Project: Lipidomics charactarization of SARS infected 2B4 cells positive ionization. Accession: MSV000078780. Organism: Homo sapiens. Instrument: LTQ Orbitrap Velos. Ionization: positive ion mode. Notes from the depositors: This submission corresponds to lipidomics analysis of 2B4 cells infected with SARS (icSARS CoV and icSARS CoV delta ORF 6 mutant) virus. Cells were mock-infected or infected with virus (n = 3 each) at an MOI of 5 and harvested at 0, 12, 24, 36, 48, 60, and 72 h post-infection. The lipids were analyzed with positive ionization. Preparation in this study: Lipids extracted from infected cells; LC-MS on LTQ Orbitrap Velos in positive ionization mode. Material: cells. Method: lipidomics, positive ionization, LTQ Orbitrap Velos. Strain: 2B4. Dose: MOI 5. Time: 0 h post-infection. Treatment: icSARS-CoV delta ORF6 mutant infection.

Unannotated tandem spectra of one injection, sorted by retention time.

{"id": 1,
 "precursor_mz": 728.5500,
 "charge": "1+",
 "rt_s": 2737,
 "ms2": [[363.3113, 179], [364.2830, 829], [365.2717, 999], [366.2674, 455], [390.3516, 24], [391.3019, 24], [587.5812, 135], [669.5204, 76], [710.6268, 261]]}

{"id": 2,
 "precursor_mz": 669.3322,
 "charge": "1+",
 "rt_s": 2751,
 "ms2": [[277.3207, 97], [295.2604, 867], [339.9910, 251], [544.7242, 25], [557.4617, 46], [595.5483, 22], [612.4932, 29], [613.4727, 685], [650.9406, 64], [652.2558, 999], [652.9951, 20]]}

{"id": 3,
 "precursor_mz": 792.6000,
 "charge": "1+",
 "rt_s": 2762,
 "ms2": [[184.0483, 244], [607.6277, 34], [650.6556, 150], [651.5981, 999], [652.2927, 40], [733.5900, 29], [748.5631, 129], [749.5724, 62]]}

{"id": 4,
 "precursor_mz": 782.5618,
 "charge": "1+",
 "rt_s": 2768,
 "ms2": [[183.9993, 867], [599.5424, 180], [627.5879, 123], [641.5950, 70], [722.6050, 30], [723.5417, 999], [724.2213, 51]]}

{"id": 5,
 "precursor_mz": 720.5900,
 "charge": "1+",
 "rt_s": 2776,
 "ms2": [[184.0275, 999], [185.0150, 169], [186.0257, 68], [280.2577, 40], [479.3447, 26], [480.3641, 22], [577.5734, 20], [578.5690, 31], [579.5694, 222]]}

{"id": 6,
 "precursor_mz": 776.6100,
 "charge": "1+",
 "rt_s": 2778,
 "ms2": [[184.0174, 999], [185.0126, 238], [186.0184, 80], [385.2423, 20], [387.2712, 87], [390.2609, 203], [392.2770, 55], [758.5981, 50]]}

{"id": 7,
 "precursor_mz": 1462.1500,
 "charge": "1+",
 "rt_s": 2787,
 "ms2": [[718.6238, 965], [732.6342, 129], [744.6262, 999], [745.2443, 51], [758.6542, 150], [901.7418, 72], [927.7653, 80], [1403.2186, 67]]}

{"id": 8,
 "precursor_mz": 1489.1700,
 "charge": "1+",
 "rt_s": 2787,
 "ms2": [[718.6370, 69], [719.6356, 58], [744.6566, 977], [745.6459, 999], [746.6006, 21], [758.6487, 127], [759.6532, 129], [770.6961, 94], [771.6647, 110], [927.6794, 59], [928.7808, 70], [1430.2168, 77]]}

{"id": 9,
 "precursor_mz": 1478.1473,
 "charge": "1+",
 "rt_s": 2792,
 "ms2": [[718.6210, 880], [719.7275, 25], [732.6282, 138], [733.6720, 40], [734.6234, 164], [744.6548, 195], [745.7078, 35], [746.6951, 44], [748.7997, 33], [758.7239, 30], [759.6301, 21], [760.6606, 999], [774.6682, 154], [901.7920, 44], [943.7711, 100], [1419.1709, 66]]}

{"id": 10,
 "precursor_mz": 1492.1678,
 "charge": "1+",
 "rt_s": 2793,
 "ms2": [[706.6727, 27], [718.6375, 859], [719.5955, 27], [732.7086, 280], [744.6486, 409], [745.6295, 115], [746.7072, 171], [747.6632, 138], [748.6344, 309], [758.8005, 76], [760.6987, 206], [762.6770, 38], [774.6566, 999], [788.7285, 144], [901.6573, 36], [927.7776, 26], [957.7871, 114], [1433.1821, 87]]}

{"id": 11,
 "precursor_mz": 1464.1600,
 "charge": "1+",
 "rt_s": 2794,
 "ms2": [[718.6107, 815], [719.6208, 732], [720.6378, 567], [732.6727, 137], [733.7001, 94], [734.6898, 59], [744.6414, 505], [745.6619, 795], [746.6547, 999], [758.6562, 94], [759.6652, 106], [760.6622, 171], [901.7864, 60], [902.7201, 50], [903.8862, 59], [928.7174, 41], [929.7949, 74], [1405.1779, 110]]}

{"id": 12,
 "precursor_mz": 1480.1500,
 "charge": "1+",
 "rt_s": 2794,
 "ms2": [[706.5635, 119], [718.6519, 569], [719.6471, 989], [720.6623, 639], [732.7729, 123], [733.7126, 177], [734.6483, 288], [735.6700, 174], [736.6508, 104], [744.7421, 112], [745.7041, 200], [746.6710, 273], [760.6624, 642], [761.6615, 999], [762.6372, 702], [774.6605, 220], [775.6613, 112], [1421.2524, 205]]}

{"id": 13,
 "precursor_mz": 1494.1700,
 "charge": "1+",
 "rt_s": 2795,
 "ms2": [[718.6595, 439], [719.6488, 789], [720.7725, 381], [733.7380, 202], [734.6602, 759], [745.6602, 288], [746.6717, 393], [747.9537, 143], [748.6594, 225], [749.7752, 254], [760.0968, 152], [760.7694, 619], [761.7094, 185], [774.6910, 734], [775.6642, 999], [776.7523, 654], [788.7120, 222], [1435.2189, 303]]}

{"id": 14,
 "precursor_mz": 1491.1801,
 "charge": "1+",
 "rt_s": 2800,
 "ms2": [[719.6813, 34], [720.6633, 30], [744.6439, 548], [745.6724, 658], [746.6458, 999], [747.6467, 793], [758.6641, 107], [759.6665, 141], [760.6853, 143], [761.7186, 104], [771.6500, 41], [772.6373, 77], [773.7767, 47], [927.8489, 49], [928.8794, 62], [929.7634, 59], [930.7866, 42], [1432.2845, 73]]}

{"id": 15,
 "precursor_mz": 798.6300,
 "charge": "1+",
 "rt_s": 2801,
 "ms2": [[184.0441, 999], [185.0270, 211], [186.0334, 58], [614.6013, 36], [615.5854, 28], [657.6158, 37], [738.5917, 203], [739.5727, 234], [755.5804, 38]]}

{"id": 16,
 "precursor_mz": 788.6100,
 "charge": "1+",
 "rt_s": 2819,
 "ms2": [[184.0522, 999], [185.0198, 231], [186.0303, 61], [603.5927, 154], [729.5562, 25]]}

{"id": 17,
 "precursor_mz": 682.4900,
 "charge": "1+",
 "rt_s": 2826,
 "ms2": [[256.2729, 82], [264.3295, 645], [311.3352, 90], [345.2946, 273], [490.5917, 90], [502.5132, 999], [520.6955, 346], [535.6176, 65], [536.5851, 749], [538.0088, 97], [549.4494, 82], [558.4932, 534], [592.0992, 66], [594.8623, 96], [626.5612, 109], [664.6140, 289], [665.5135, 903], [673.7784, 235]]}

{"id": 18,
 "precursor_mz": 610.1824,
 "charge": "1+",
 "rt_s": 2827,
 "ms2": [[91.0574, 132], [149.0447, 339], [167.0553, 117], [221.0843, 463], [239.0948, 284], [268.9780, 74], [281.0509, 262], [285.0093, 999], [299.0614, 401], [344.9760, 147], [355.0697, 791], [400.9840, 213], [418.9948, 161], [440.2067, 120], [441.2096, 167], [496.2685, 89], [497.2717, 218], [498.2740, 71]]}

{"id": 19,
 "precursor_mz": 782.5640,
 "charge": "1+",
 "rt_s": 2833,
 "ms2": [[184.0522, 380], [599.5740, 71], [627.5903, 999], [628.2703, 34], [641.6257, 174], [723.5703, 345]]}

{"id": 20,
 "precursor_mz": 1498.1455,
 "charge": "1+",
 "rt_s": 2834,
 "ms2": [[704.6224, 159], [721.7671, 339], [722.6405, 173], [736.7632, 173], [737.5289, 198], [747.7751, 257], [748.8186, 999], [749.7068, 531], [750.7126, 484], [751.6055, 181], [754.8096, 157], [762.0056, 249], [762.7297, 253], [763.6368, 227], [766.6922, 221], [780.6469, 195], [794.6227, 338], [1439.4243, 430]]}

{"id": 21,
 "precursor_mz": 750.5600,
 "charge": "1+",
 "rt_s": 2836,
 "ms2": [[184.0290, 361], [185.0093, 144], [186.0299, 115], [266.3007, 26], [359.3175, 165], [361.2609, 178], [364.2707, 999], [365.3516, 57], [387.2731, 411], [390.2806, 644], [392.2798, 508], [392.9048, 25], [609.5424, 134], [663.5223, 27], [732.5801, 278]]}

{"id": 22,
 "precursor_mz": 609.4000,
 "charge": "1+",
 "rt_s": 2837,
 "ms2": [[384.1440, 54], [385.1463, 44], [439.2063, 43], [440.2063, 263], [441.2092, 315], [495.2636, 43], [496.2686, 485], [497.2712, 999], [552.3255, 21], [553.3344, 99]]}

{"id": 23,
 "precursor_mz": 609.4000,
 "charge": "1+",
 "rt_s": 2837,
 "ms2": [[355.0743, 130], [496.3310, 45], [497.3251, 96], [552.4083, 249], [553.3662, 999], [554.0260, 44]]}

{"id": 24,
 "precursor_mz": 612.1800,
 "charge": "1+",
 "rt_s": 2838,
 "ms2": [[149.0446, 195], [167.0551, 79], [221.0839, 286], [223.0803, 130], [239.0945, 157], [281.0503, 114], [283.0474, 90], [285.0089, 352], [286.0092, 145], [287.0061, 265], [299.0612, 195], [301.0582, 160], [355.0693, 638], [356.0696, 391], [357.0667, 999], [402.9816, 108], [417.0329, 104], [420.9930, 95]]}

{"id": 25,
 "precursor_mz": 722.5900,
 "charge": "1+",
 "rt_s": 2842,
 "ms2": [[184.0730, 999], [185.0767, 273], [186.0774, 109]]}

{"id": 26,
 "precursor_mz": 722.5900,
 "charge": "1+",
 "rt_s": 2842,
 "ms2": [[184.0170, 999], [185.0288, 314], [186.0152, 127], [359.2526, 31], [364.2632, 78], [607.4958, 45], [663.4935, 512]]}

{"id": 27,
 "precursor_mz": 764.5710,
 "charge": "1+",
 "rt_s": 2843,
 "ms2": [[184.0949, 164], [185.0900, 66], [186.0649, 64], [280.3115, 31], [361.3837, 39], [373.3317, 50], [378.2725, 999], [379.1493, 24], [387.3257, 431], [392.2914, 118], [404.3311, 136], [406.3936, 101], [579.6039, 59], [623.5617, 451], [663.6088, 127], [705.5881, 29], [746.6641, 177]]}

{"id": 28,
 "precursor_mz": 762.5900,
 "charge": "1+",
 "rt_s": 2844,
 "ms2": [[184.0234, 999], [185.0073, 281], [186.0164, 109], [378.2910, 32], [577.5395, 22]]}

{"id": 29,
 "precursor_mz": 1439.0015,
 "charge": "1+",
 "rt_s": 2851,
 "ms2": [[692.6623, 150], [693.7439, 68], [718.7225, 649], [719.6829, 700], [720.6626, 962], [721.6550, 999], [732.7047, 121], [733.6790, 118], [734.7145, 94], [735.8012, 229], [746.7746, 92], [747.7275, 67], [761.7905, 45], [805.6793, 46], [901.7574, 116], [902.6595, 116], [904.8363, 120], [1380.1663, 52]]}

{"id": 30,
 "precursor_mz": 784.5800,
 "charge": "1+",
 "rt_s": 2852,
 "ms2": [[184.0174, 999], [184.9980, 49], [600.5593, 30], [628.6223, 27], [629.5770, 105], [643.5845, 40], [724.5443, 172], [725.5305, 141]]}

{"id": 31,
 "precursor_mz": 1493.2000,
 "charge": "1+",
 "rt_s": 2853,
 "ms2": [[720.6241, 57], [721.6033, 60], [746.6625, 949], [747.6824, 999], [748.6591, 38], [760.6984, 145], [761.7068, 173], [772.6321, 88], [773.6880, 93], [832.8120, 28], [929.7699, 74], [930.7585, 116], [1434.3583, 83]]}

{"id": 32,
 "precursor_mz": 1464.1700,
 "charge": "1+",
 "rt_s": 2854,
 "ms2": [[718.6141, 614], [719.7382, 25], [720.6539, 351], [732.6681, 123], [734.7237, 54], [744.6360, 236], [745.6781, 26], [746.6744, 999], [747.6587, 31], [758.6504, 58], [760.7108, 107], [901.7555, 58], [927.7311, 28], [929.7318, 38], [1405.2301, 84]]}

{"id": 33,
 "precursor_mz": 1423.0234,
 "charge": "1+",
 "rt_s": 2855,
 "ms2": [[685.5153, 104], [703.7961, 426], [704.8271, 119], [705.7298, 88], [707.6626, 167], [716.5724, 78], [717.7854, 91], [718.7141, 113], [719.4639, 91], [720.6614, 999], [745.6949, 71], [747.5776, 67], [805.6094, 91], [901.9796, 192], [903.7677, 538], [904.9192, 94], [929.8069, 200], [1360.7615, 50]]}

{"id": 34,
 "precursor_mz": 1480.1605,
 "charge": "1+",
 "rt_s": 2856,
 "ms2": [[718.6040, 25], [719.6476, 69], [720.6496, 999], [721.6381, 30], [732.6450, 34], [733.6000, 50], [734.6232, 285], [746.6440, 403], [747.6674, 71], [748.6398, 91], [760.6287, 727], [761.6520, 92], [762.6819, 36], [774.6537, 125], [903.8296, 26], [917.8168, 22], [943.7081, 105], [1421.2340, 66]]}

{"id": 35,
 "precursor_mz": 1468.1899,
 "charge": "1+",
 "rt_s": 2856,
 "ms2": [[720.6260, 510], [721.6351, 921], [722.6324, 393], [734.7352, 122], [735.6965, 156], [736.7177, 83], [746.6482, 468], [747.6450, 999], [748.6563, 599], [760.6221, 67], [761.7330, 107], [762.7302, 108], [903.7865, 29], [904.7322, 75], [905.8074, 64], [930.8352, 76], [931.8060, 80], [1409.2463, 146]]}

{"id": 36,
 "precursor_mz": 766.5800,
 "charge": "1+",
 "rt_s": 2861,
 "ms2": [[184.0212, 414], [526.3621, 39], [625.5531, 999], [626.1686, 56], [707.5421, 309], [723.5479, 64]]}

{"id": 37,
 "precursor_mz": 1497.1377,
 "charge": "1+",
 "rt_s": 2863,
 "ms2": [[721.8571, 205], [722.7046, 212], [723.8016, 217], [735.7305, 194], [736.7252, 158], [746.7371, 307], [747.7936, 573], [748.6519, 999], [749.7540, 712], [750.6962, 744], [761.5002, 318], [762.8098, 267], [763.7317, 176], [774.8234, 148], [775.7308, 144], [776.7068, 171], [789.8378, 181], [1438.3655, 129]]}

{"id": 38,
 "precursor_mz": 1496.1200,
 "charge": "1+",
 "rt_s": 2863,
 "ms2": [[720.7521, 148], [721.7406, 394], [722.7504, 210], [734.7041, 120], [735.6964, 145], [736.6997, 112], [746.6962, 344], [747.6946, 705], [748.6680, 986], [749.6720, 999], [750.7684, 269], [761.7030, 157], [762.8250, 279], [763.7427, 124], [774.7597, 139], [775.7436, 210], [776.7669, 216], [1437.1960, 127]]}

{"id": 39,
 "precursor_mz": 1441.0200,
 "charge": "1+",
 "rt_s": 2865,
 "ms2": [[720.6781, 990], [721.6440, 999], [722.5698, 39], [734.1006, 39], [734.7646, 126], [735.7709, 153], [903.7225, 104], [904.6451, 90], [1382.1896, 71]]}

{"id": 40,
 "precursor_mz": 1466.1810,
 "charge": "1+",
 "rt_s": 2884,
 "ms2": [[719.6448, 35], [720.6262, 925], [721.5780, 31], [734.6571, 119], [745.7460, 25], [746.6570, 999], [747.6072, 72], [748.6802, 27], [760.6448, 181], [903.7169, 79], [929.6580, 97], [1407.1617, 73]]}

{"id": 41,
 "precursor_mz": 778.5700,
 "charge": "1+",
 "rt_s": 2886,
 "ms2": [[295.3131, 22], [364.2642, 355], [385.2836, 196], [386.2921, 367], [387.2932, 300], [389.3264, 290], [390.2933, 688], [391.2283, 22], [392.3032, 802], [393.3139, 999], [394.3184, 519], [415.3340, 211], [418.3078, 50], [637.6035, 400], [759.7212, 45], [760.6254, 416]]}

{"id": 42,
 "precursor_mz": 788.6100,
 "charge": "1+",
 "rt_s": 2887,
 "ms2": [[184.0230, 999], [185.0206, 137], [186.0210, 33], [603.5903, 128]]}

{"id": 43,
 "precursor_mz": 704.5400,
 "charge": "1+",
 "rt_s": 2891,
 "ms2": [[184.0730, 999], [185.0767, 95], [339.2888, 121], [340.2921, 200], [341.2949, 124], [364.2596, 28], [365.2645, 35], [366.2667, 23]]}

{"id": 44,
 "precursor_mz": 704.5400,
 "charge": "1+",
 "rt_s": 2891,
 "ms2": [[184.0588, 444], [185.0355, 62], [339.3102, 154], [340.3092, 280], [341.3337, 189], [364.2916, 664], [365.2846, 999], [366.2899, 599], [390.2973, 29], [391.2793, 54], [392.3001, 45], [563.5818, 93], [686.6181, 382]]}

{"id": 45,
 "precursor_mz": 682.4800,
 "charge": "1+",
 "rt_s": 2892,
 "ms2": [[264.2473, 895], [342.2182, 78], [345.2225, 90], [441.4203, 144], [442.3523, 307], [502.6093, 850], [504.8268, 81], [520.6306, 265], [536.5806, 123], [544.6893, 88], [558.5724, 132], [562.6370, 817], [584.6406, 999], [626.4163, 164], [646.7844, 73], [664.6432, 514], [665.6171, 581], [673.7727, 326]]}

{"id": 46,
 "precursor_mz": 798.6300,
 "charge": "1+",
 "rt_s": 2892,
 "ms2": [[184.0252, 999], [185.0045, 181], [186.0185, 45], [657.5729, 92], [663.6139, 22], [664.5339, 99], [675.5884, 28], [739.5470, 40], [755.5570, 323]]}

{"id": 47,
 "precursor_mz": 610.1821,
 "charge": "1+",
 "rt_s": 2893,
 "ms2": [[91.0574, 127], [149.0445, 260], [167.0553, 84], [221.0843, 307], [222.0842, 167], [239.0945, 204], [240.0949, 109], [281.0505, 165], [282.0504, 133], [285.0090, 562], [286.0094, 393], [299.0609, 221], [300.0616, 182], [355.0696, 715], [356.0696, 999], [400.9847, 84], [401.9839, 150], [419.9939, 94]]}

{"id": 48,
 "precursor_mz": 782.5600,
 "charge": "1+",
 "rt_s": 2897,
 "ms2": [[183.9926, 999], [422.2964, 24], [599.5152, 161], [627.5814, 427], [641.5902, 293], [722.6150, 23], [723.5265, 868], [724.3357, 39]]}

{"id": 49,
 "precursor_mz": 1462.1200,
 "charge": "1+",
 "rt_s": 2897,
 "ms2": [[716.6332, 311], [718.7054, 997], [720.6768, 74], [730.7574, 122], [732.6787, 235], [742.6349, 156], [744.7334, 999], [746.6774, 797], [758.6284, 178], [760.6680, 92], [772.7422, 60], [885.4727, 73], [899.4994, 64], [901.1809, 59], [903.8469, 81], [929.5157, 83], [942.7505, 71], [1403.3505, 334]]}

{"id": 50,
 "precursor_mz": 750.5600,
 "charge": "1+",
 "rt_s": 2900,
 "ms2": [[184.0374, 311], [185.0350, 111], [186.0401, 92], [187.0373, 22], [266.2823, 29], [359.2453, 130], [361.2668, 189], [364.2651, 999], [365.2515, 61], [366.2870, 28], [387.2967, 456], [390.2805, 682], [392.2997, 404], [412.2543, 24], [609.5364, 134], [707.5397, 270], [732.5731, 313]]}

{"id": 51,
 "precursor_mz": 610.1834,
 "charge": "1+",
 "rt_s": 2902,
 "ms2": [[91.0574, 37], [149.0446, 121], [167.0552, 43], [221.0841, 250], [239.0947, 145], [268.9773, 27], [281.0506, 130], [285.0090, 352], [299.0612, 200], [344.9759, 59], [355.0694, 999], [400.9839, 90], [415.0355, 82], [418.9944, 78], [441.2084, 28], [496.2688, 51], [497.2714, 124], [498.2755, 42]]}

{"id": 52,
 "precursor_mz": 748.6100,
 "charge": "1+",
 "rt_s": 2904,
 "ms2": [[184.0479, 999], [185.0170, 292], [186.0462, 108], [364.2546, 139], [385.2635, 61], [730.6122, 28]]}

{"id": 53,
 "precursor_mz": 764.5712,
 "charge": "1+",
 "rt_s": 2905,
 "ms2": [[102.1277, 999], [103.0635, 21], [107.0870, 22], [181.7890, 23], [184.0731, 848], [185.0767, 182], [186.0777, 187], [187.0810, 47], [189.8616, 23], [280.3020, 26], [311.2884, 23], [314.0953, 22], [378.2752, 56], [387.2886, 135], [408.0829, 22], [495.2437, 29], [551.6849, 23], [564.7646, 23]]}

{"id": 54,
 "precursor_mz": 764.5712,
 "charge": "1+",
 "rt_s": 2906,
 "ms2": [[184.0310, 438], [185.0450, 132], [186.0553, 112], [280.3343, 34], [359.2761, 86], [361.2131, 26], [378.2782, 999], [379.2720, 33], [387.2922, 359], [392.2863, 39], [404.3527, 79], [406.3649, 326], [579.6746, 69], [623.5262, 519], [746.6089, 225]]}

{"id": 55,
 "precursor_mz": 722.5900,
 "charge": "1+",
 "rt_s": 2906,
 "ms2": [[184.0730, 999], [185.0766, 258], [186.0775, 119]]}

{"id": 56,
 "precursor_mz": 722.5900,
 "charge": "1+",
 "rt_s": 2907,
 "ms2": [[183.9981, 999], [184.9883, 297], [185.9957, 119], [359.2351, 40], [364.2263, 126], [663.4600, 249]]}

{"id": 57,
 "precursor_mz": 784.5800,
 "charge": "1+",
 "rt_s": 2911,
 "ms2": [[184.0118, 999], [185.0129, 39], [600.5519, 22], [629.5811, 48], [643.5761, 63], [724.5216, 150], [725.5357, 107]]}

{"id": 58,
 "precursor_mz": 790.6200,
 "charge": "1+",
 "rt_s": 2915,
 "ms2": [[184.0160, 999], [184.9897, 236], [186.0150, 68], [406.3153, 47], [605.5976, 535], [649.5336, 209], [731.6219, 35], [747.5380, 54], [772.5795, 20]]}

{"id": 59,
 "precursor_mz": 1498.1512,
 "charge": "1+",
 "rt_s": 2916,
 "ms2": [[703.6658, 319], [717.7690, 120], [718.6812, 77], [731.6772, 67], [732.7253, 81], [733.6798, 110], [734.6825, 55], [736.7527, 72], [746.6945, 84], [747.6710, 65], [752.6892, 62], [761.7964, 60], [766.7759, 108], [794.6976, 80], [795.5090, 62], [796.7415, 999], [797.7004, 85], [979.7922, 627]]}

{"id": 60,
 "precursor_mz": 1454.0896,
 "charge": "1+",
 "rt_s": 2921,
 "ms2": [[693.7651, 60], [706.6630, 52], [707.6523, 143], [720.7378, 902], [721.6470, 295], [722.7297, 148], [732.7101, 109], [733.7574, 129], [734.7103, 999], [735.6555, 152], [736.7289, 90], [746.8142, 70], [747.7402, 298], [748.7034, 136], [761.7158, 55], [805.6615, 53], [917.7715, 96], [1395.3228, 91]]}

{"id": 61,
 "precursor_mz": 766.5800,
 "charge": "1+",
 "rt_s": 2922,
 "ms2": [[184.0145, 463], [377.3093, 41], [378.2569, 390], [379.2318, 28], [389.2950, 166], [390.2675, 122], [404.2792, 31], [406.3024, 24], [526.3494, 40], [611.5817, 64], [625.5541, 999], [707.5361, 142], [723.5444, 26], [748.5873, 87]]}

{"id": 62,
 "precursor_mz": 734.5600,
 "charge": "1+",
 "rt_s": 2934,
 "ms2": [[184.0232, 999], [184.9150, 54], [294.2709, 275], [593.5708, 27]]}

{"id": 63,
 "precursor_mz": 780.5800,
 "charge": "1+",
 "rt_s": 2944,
 "ms2": [[184.0439, 75], [295.3322, 22], [362.3036, 21], [387.3150, 239], [388.3190, 434], [389.3236, 288], [392.3246, 699], [393.3181, 999], [394.3124, 517], [418.3282, 53], [419.3297, 78], [420.3271, 56], [611.5665, 26], [638.6934, 36], [639.6409, 338], [721.5327, 53], [761.6598, 61], [762.6541, 319]]}

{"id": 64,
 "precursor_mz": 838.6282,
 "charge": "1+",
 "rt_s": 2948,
 "ms2": [[184.0393, 999], [185.0350, 33], [524.4238, 23], [653.6241, 422], [654.6179, 34], [778.6273, 201], [779.6179, 70]]}

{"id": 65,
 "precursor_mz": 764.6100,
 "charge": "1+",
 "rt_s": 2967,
 "ms2": [[184.0730, 999], [185.0767, 247], [186.0774, 102]]}

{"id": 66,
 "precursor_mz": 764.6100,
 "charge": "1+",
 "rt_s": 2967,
 "ms2": [[184.0007, 999], [184.9888, 283], [186.0107, 102], [378.2378, 23], [623.5174, 33]]}

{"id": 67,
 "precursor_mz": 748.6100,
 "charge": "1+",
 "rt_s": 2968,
 "ms2": [[184.0352, 999], [185.0354, 227], [186.0308, 94], [364.2660, 286], [385.2890, 122], [390.2770, 25], [730.5675, 59]]}

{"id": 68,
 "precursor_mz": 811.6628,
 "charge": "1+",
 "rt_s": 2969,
 "ms2": [[184.0293, 999], [184.9842, 132], [627.5836, 353], [628.5742, 88], [629.6526, 68], [751.6119, 41], [752.5989, 502], [753.5878, 432], [793.7398, 29], [794.7227, 141]]}

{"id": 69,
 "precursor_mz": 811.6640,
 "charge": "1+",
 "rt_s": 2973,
 "ms2": [[184.0174, 835], [184.9130, 37], [627.5765, 165], [628.5988, 163], [751.5679, 929], [752.5878, 999], [753.6106, 27], [793.6763, 152]]}

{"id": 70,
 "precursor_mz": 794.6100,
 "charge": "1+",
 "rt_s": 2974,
 "ms2": [[184.0472, 931], [185.0387, 36], [526.3730, 37], [652.7689, 35], [653.6177, 999], [654.2598, 44], [735.6339, 273]]}

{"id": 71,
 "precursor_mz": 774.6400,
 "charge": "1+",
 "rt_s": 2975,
 "ms2": [[184.0008, 999], [184.9810, 138], [185.9964, 36], [385.2636, 22], [390.2472, 66], [414.2643, 28], [633.5540, 82], [651.5582, 29], [731.5259, 393]]}

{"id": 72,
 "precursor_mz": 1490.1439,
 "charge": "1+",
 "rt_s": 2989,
 "ms2": [[702.6522, 78], [718.7024, 220], [720.7712, 80], [730.7284, 112], [732.6349, 411], [744.6409, 556], [745.6158, 52], [746.6568, 999], [758.7414, 419], [760.6942, 215], [770.6721, 63], [772.7550, 427], [786.8060, 48], [787.7578, 42], [788.6615, 73], [901.6644, 62], [913.5715, 58], [1431.2946, 171]]}

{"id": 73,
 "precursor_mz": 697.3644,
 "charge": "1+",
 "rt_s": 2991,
 "ms2": [[305.3033, 181], [311.2907, 21], [323.3124, 999], [340.0100, 242], [641.5537, 62], [678.7991, 20], [680.3035, 797]]}

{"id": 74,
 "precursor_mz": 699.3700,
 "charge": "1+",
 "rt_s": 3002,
 "ms2": [[307.3546, 59], [323.3345, 760], [324.2988, 350], [325.3907, 380], [340.0190, 118], [341.0367, 90], [342.0097, 129], [625.5782, 30], [643.5914, 41], [680.9481, 47], [681.7668, 262], [682.3801, 999]]}
